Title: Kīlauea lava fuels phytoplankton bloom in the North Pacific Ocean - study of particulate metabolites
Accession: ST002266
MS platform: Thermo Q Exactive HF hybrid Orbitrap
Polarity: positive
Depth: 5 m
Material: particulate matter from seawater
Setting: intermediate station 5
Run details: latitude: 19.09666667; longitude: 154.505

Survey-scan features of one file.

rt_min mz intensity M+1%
12.23 111.5380 4.0e4 -
12.23 131.0350 3.3e4 -
12.24 199.9880 3.7e5 6
12.24 188.5634 9.7e4 -
12.24 197.0201 4.4e4 -
12.25 105.0451 1.0e5 -
12.26 202.0035 6.0e4 -
12.27 103.9559 2.2e5 -
12.27 102.0917 9.2e4 -
12.27 197.0198 3.6e4 -
12.27 111.0206 3.2e5 -
12.28 271.2744 7.9e5 17
12.29 111.0205 3.3e5 -
12.29 209.0767 5.8e4 -
12.31 111.0205 4.1e5 -
12.31 123.0405 5.3e5 -
12.31 188.5633 8.9e4 -
12.31 108.0232 5.3e4 -
12.31 111.5380 4.2e4 -
12.32 131.0350 4.0e4 -
12.32 199.9880 3.7e5 -
12.32 103.9559 2.1e5 -
12.34 124.0413 7.8e4 -
12.35 111.0204 3.4e5 -
12.37 111.0205 3.8e5 -
12.38 197.0201 4.0e4 -
12.39 284.2948 2.5e5 22
12.39 131.0351 5.0e4 -
12.39 111.5222 3.9e4 -
12.39 199.9880 3.6e5 6
12.39 156.9906 1.1e5 -
12.40 188.5634 1.0e5 -
12.42 103.9559 2.4e5 -
12.42 102.0917 1.1e5 -
12.42 222.6147 3.9e4 -
12.44 222.6124 4.8e4 -
12.45 188.5634 9.5e4 -
12.45 131.0350 4.6e4 -
12.45 111.5380 3.5e4 -
12.46 111.0205 3.5e5 -
12.46 214.9862 5.6e4 -
12.46 123.0405 6.2e5 -
12.47 125.0380 1.0e5 -
12.47 197.0201 4.7e4 -
12.47 102.0917 9.8e4 -
12.48 111.5379 3.5e4 -
12.50 115.0590 3.4e4 -
12.51 111.0205 4.0e5 -
12.51 199.9880 3.6e5 5
12.52 124.0412 8.8e4 -
12.53 197.0201 4.7e4 -
12.54 310.3104 5.1e4 -
12.55 95.0488 8.0e4 -
12.55 111.5221 4.1e4 -
12.55 199.9880 3.1e5 -
12.55 102.0917 9.4e4 -
12.58 211.9875 5.6e4 -
12.59 199.9880 2.9e5 -
12.60 111.5379 3.9e4 -
12.65 201.0109 5.2e4 -
12.66 123.0405 5.8e5 -
12.66 197.0200 3.7e4 -
12.69 111.0205 3.6e5 -
12.70 674.4628 4.4e5 45
12.70 297.2788 1.1e5 23
12.70 601.3737 5.4e4 -
12.70 679.4184 5.2e4 40
12.70 527.3006 4.2e4 -
12.70 702.4941 3.6e4 -
12.70 267.1226 3.5e4 -
12.70 323.1853 3.5e4 -
12.70 545.3112 9.4e4 43
12.70 657.4364 7.9e4 46
12.70 348.1952 3.7e4 44
12.70 489.2485 3.5e4 -
12.71 111.0206 3.5e5 -
12.71 124.0412 7.9e4 -
12.73 228.1958 9.3e4 -
12.73 244.1907 3.6e4 -
12.73 384.3472 2.7e5 32
12.73 226.1802 3.4e4 -
12.74 338.3417 2.4e5 19
12.76 111.0205 4.0e5 -
12.76 128.1071 4.6e4 -
12.76 213.2836 3.6e4 -
12.76 337.8568 3.4e4 -
12.77 208.5750 5.6e5 20
12.77 123.0405 5.6e5 -
12.77 188.5634 1.8e5 -
12.77 319.0537 1.4e5 -
12.77 217.0887 1.3e5 -
12.77 278.0270 8.9e4 -
12.77 215.0867 8.2e4 -
12.77 339.0686 6.6e4 -
12.77 186.1853 6.5e4 -
12.77 167.5484 5.8e4 -
12.77 274.0896 5.0e4 -
12.77 207.0175 3.9e4 -
12.77 199.9880 3.1e5 -
12.77 215.0894 1.6e5 -
12.77 199.1805 1.5e5 12
12.77 196.0479 1.5e5 16
12.77 279.1591 1.2e5 -
12.77 180.0729 1.2e5 23
12.77 187.1263 1.2e5 -
12.77 102.0917 1.2e5 -
12.77 216.0962 1.0e5 -
12.77 228.2322 9.5e4 -
12.77 144.1383 8.9e4 -
12.77 199.0536 8.1e4 -
12.77 198.1853 7.6e4 -
12.77 163.1328 7.5e4 -
12.77 101.0794 6.3e4 -
12.77 189.0596 5.4e4 -
12.77 160.0228 5.0e4 -
12.77 142.0038 4.8e4 -
12.77 140.1434 4.6e4 -
12.77 228.1051 4.5e4 -
12.78 148.1120 7.7e4 -
12.78 231.1161 4.5e4 -
12.78 143.0604 2.9e5 -
12.78 95.0496 1.4e5 -
12.79 216.0937 7.7e4 -
12.79 181.0717 3.3e4 -
12.79 159.0304 6.4e4 -
12.79 111.5222 4.1e4 -
12.80 124.0412 7.3e4 -
12.80 182.0270 5.7e4 -
12.80 222.6139 5.4e4 -
12.80 131.0350 3.9e4 -
12.80 111.5380 3.7e4 -
12.80 119.0856 3.6e4 -
12.81 91.0296 1.4e5 -
12.81 197.0201 4.0e4 -
12.82 200.0076 7.2e5 -
12.83 103.9559 2.2e5 -
12.83 95.0495 1.1e5 -
12.83 218.1571 3.3e4 -
12.84 131.0349 3.4e4 -
12.84 113.5176 3.4e4 -
12.84 111.0207 3.2e5 -
12.85 214.9831 3.3e4 -
12.85 95.0608 8.1e4 -
12.86 474.3133 1.2e5 28
12.86 197.0197 3.5e4 -
12.87 169.0087 3.9e4 -
12.88 111.0205 3.9e5 -
12.88 156.9906 1.2e5 -
12.88 222.6154 4.2e4 -
12.88 102.0423 4.0e4 -
12.89 199.9880 3.5e5 -
12.89 95.0496 1.0e5 -
12.90 111.5379 3.9e4 -
12.90 130.5334 3.2e5 -
12.92 111.0205 3.8e5 -
12.93 199.9880 3.1e5 7
12.93 371.3156 5.0e4 -
12.95 222.6149 4.9e4 -
12.95 197.0201 4.7e4 -
12.95 131.0350 3.8e4 -
12.96 173.9160 8.0e4 -
12.97 211.9843 1.5e5 -
12.97 188.5633 1.1e5 -
12.98 235.8688 7.6e4 -
12.98 197.0200 3.4e4 -
13.00 209.9872 2.2e5 -
13.02 172.9563 3.4e5 -
13.03 392.8302 3.6e4 -
13.03 144.9678 3.6e4 -
13.07 205.0171 1.7e5 -
13.07 197.0201 3.7e4 -
13.08 103.9558 2.1e5 -
13.09 111.0205 3.8e5 -
13.09 111.5380 3.8e4 -
13.11 111.5220 3.4e4 -
13.11 391.2842 7.0e5 25
13.11 436.3421 4.9e4 -
13.12 413.2661 5.3e4 -
13.13 111.0205 3.6e5 -
13.14 103.9558 2.4e5 -
13.17 199.9880 2.7e5 -
13.17 131.0350 4.0e4 -
13.18 103.9558 2.1e5 -
13.20 131.0350 3.6e4 -
13.21 215.9799 2.5e5 7
13.24 132.5313 1.4e5 -
13.26 103.9558 2.4e5 -
13.26 199.9880 3.1e5 -
13.26 111.5221 4.3e4 -
13.31 111.0205 4.4e5 -
13.31 199.9880 2.8e5 -
13.31 188.5633 7.9e4 -
13.32 131.0350 4.2e4 -
13.33 188.5632 8.5e4 -
13.33 209.0766 8.4e4 -
13.33 339.0685 4.7e4 -
13.33 214.1149 3.4e4 -
13.33 103.9558 2.3e5 -
13.33 95.0496 9.1e4 -
13.34 111.0205 3.9e5 -
13.34 183.0099 4.0e4 -
13.34 218.9366 5.1e4 -
13.35 197.0199 4.0e4 -
13.36 214.9425 3.7e5 -
13.37 394.8274 4.3e4 -
13.39 216.0962 9.5e4 -
13.39 216.9396 2.5e5 -
13.40 113.0170 3.3e4 -
13.40 197.0199 3.7e4 -
13.41 124.0412 6.8e4 -
13.41 222.6167 4.5e4 -
13.42 91.0296 1.4e5 -
13.44 103.9558 2.2e5 -
13.47 111.0205 3.4e5 -
13.48 197.0199 3.3e4 -
13.49 222.6155 4.4e4 -
13.50 199.9880 2.4e5 -
13.50 103.9559 2.1e5 -
13.50 419.3155 4.6e4 -
13.51 123.0405 5.5e5 -
13.53 199.9880 2.2e5 -
13.53 216.0963 7.6e4 -
13.53 124.0428 6.7e4 -
13.54 124.0412 6.8e4 -
13.56 233.8717 1.9e5 -
13.56 94.5472 1.2e5 -
13.56 291.8303 1.1e5 -
13.58 103.9559 2.2e5 -
13.60 103.9558 2.2e5 -
13.61 94.5459 1.9e5 -
13.61 222.6154 4.0e4 -
13.62 104.0306 2.6e5 -
13.63 188.5634 6.5e4 -
13.63 111.5380 3.3e4 -
13.64 111.5219 3.5e4 -
13.64 111.0206 3.4e5 -
13.64 91.0296 1.4e5 -
13.66 481.4728 3.3e4 -
13.66 222.6174 3.9e4 -
13.67 111.0205 3.2e5 -
13.67 131.0350 3.6e4 -
13.69 91.0296 1.4e5 -
13.69 197.0200 3.5e4 -
13.70 111.0206 3.4e5 -
13.70 188.5634 5.8e4 -
13.74 111.5221 3.4e4 -
13.75 111.0209 2.8e5 -
13.77 188.5633 5.5e4 -
13.80 111.0205 3.4e5 -
13.80 477.2930 1.0e5 28
13.80 494.3195 8.9e4 30
13.83 103.9559 2.3e5 -
13.85 199.9880 2.1e5 -
13.86 111.5221 3.5e4 -
13.89 531.4081 8.5e4 33
13.89 222.6164 4.1e4 40
13.89 124.0424 4.8e4 -
13.91 105.0451 1.2e5 -
13.92 91.0296 1.3e5 -
13.92 132.0352 4.8e4 -
13.93 111.0205 3.5e5 -
13.95 131.0350 3.5e4 -
13.98 188.5634 6.6e4 -
13.98 144.9963 3.7e4 -
13.99 103.9559 2.2e5 -
13.99 91.0296 1.3e5 -
14.00 111.0205 3.5e5 -
14.01 231.8747 1.9e5 -
14.01 293.8273 6.0e4 -
14.02 103.9558 2.4e5 -
14.02 124.0412 6.5e4 -
14.02 91.0295 1.3e5 -
14.03 123.0405 4.7e5 -
14.04 224.9713 4.9e4 -
14.04 670.4674 3.8e4 -
14.05 111.0205 2.9e5 -
14.05 95.0443 2.4e5 -
14.05 103.9558 2.3e5 -
14.05 509.5043 7.7e4 31
14.07 103.9559 2.3e5 -
14.08 132.0557 4.1e4 -
14.10 111.0205 3.2e5 -
14.11 222.6177 3.6e4 -
14.14 144.9677 3.3e4 -
14.15 111.0205 3.2e5 -
14.17 537.5356 6.2e4 -
14.17 105.0451 1.2e5 -
14.20 92.0374 4.5e5 -
14.20 91.0295 1.4e5 -
14.21 111.5379 3.9e4 -
14.22 111.0205 3.0e5 -
14.23 215.9832 8.1e4 -
14.26 91.0295 1.4e5 -
14.28 111.0205 3.1e5 -
14.29 536.1656 2.1e5 36
14.29 218.1570 3.4e4 -
14.29 111.5221 3.3e4 -
14.30 91.0295 1.2e5 -
14.30 222.6166 3.8e4 -
14.32 91.0296 1.3e5 -
14.33 124.0430 4.6e4 -
14.34 216.0963 7.3e4 -
14.36 111.0205 3.1e5 -
14.37 222.6179 3.3e4 -
14.39 95.0496 5.1e4 -
14.40 111.0205 2.9e5 -
14.40 698.4991 4.3e4 39
14.40 310.7595 3.3e4 -
14.41 215.9799 1.8e5 -
14.41 91.0296 1.4e5 -
14.41 111.5218 3.5e4 -
14.43 559.5176 1.1e5 37
14.43 582.5935 8.8e4 38
14.44 104.0373 5.7e4 -
14.44 144.9960 3.7e4 -
14.45 547.3995 3.7e4 38
14.46 111.0205 3.2e5 -
14.46 95.0496 4.6e4 -
14.48 105.0451 1.2e5 -
14.51 91.0295 1.4e5 -
14.51 105.0451 1.1e5 -
14.54 565.5669 4.7e4 -
14.54 289.8332 9.8e4 -
14.56 91.0296 1.3e5 -
14.58 407.7476 3.6e4 -
14.62 111.0205 2.9e5 -
14.63 351.7859 3.4e4 -
14.63 520.4364 6.6e4 48
14.64 111.5220 3.4e4 -
14.65 95.0496 4.5e4 -
14.65 111.0205 2.9e5 -
14.65 512.5041 6.4e4 46
14.65 308.7624 4.7e4 -
14.65 222.6164 3.3e4 -
14.70 306.7654 3.3e4 -
14.72 95.0495 3.6e4 -
14.72 111.0205 3.2e5 -
14.76 610.1844 6.0e4 55
14.79 610.6247 6.5e4 46
14.79 587.5487 1.0e5 39
14.79 349.7889 4.3e4 -
14.80 105.0451 1.2e5 -
14.80 91.0296 1.4e5 -
14.82 111.0205 2.8e5 -
14.83 144.9963 3.5e4 -
14.84 91.0295 1.3e5 -
14.84 95.0496 3.8e4 -
14.86 91.0296 1.3e5 -
14.88 144.9965 3.3e4 -
14.90 680.4802 2.6e5 47
14.91 708.5115 2.7e5 39
14.91 685.4353 4.2e4 50
14.94 111.0205 2.7e5 -
15.01 105.0450 1.0e5 -
15.06 91.0295 1.3e5 -
15.09 144.9707 6.0e4 -
15.10 144.9934 5.6e4 -
15.12 105.0451 1.2e5 -
15.12 593.5981 2.2e5 41
15.18 107.0607 3.5e4 -
15.18 133.0635 3.8e4 -
15.19 91.0296 1.3e5 -
15.19 105.0451 1.1e5 -
15.19 187.1263 7.3e4 -
15.19 198.1852 5.3e4 -
15.19 95.0496 4.7e4 -
15.19 95.0443 2.2e5 -
15.20 144.9934 5.0e4 -
15.20 111.0205 2.5e5 -
15.20 217.8942 4.3e4 -
15.21 216.0943 5.7e4 -
15.21 106.0529 5.2e4 -
15.21 222.6162 3.4e4 -
15.23 216.0962 7.4e4 -
15.24 540.5353 7.0e4 36
15.25 114.5586 2.2e5 -
15.27 91.0296 1.3e5 -
15.28 198.9650 6.0e4 -
15.29 194.0097 6.6e4 -
15.31 196.0068 4.7e4 -
15.31 275.8528 4.5e4 -
15.31 314.7792 3.5e4 -
15.33 215.8970 3.9e4 -
15.33 750.4070 5.4e4 47
15.35 105.0451 1.1e5 -
15.37 144.9704 5.3e4 -
15.38 144.9934 4.6e4 -
15.39 91.0296 1.3e5 -
15.45 105.0450 1.1e5 -
15.49 111.0205 2.2e5 -
15.51 105.0451 1.2e5 -
15.53 722.9778 4.5e4 -
15.54 216.0962 4.6e4 -
15.54 248.1698 4.0e4 -
15.57 91.0296 1.3e5 -
15.57 105.0450 1.0e5 -
15.62 720.9808 3.7e4 -
15.62 144.9946 3.6e4 -
15.62 256.8206 3.5e4 -
15.65 105.0450 1.1e5 -
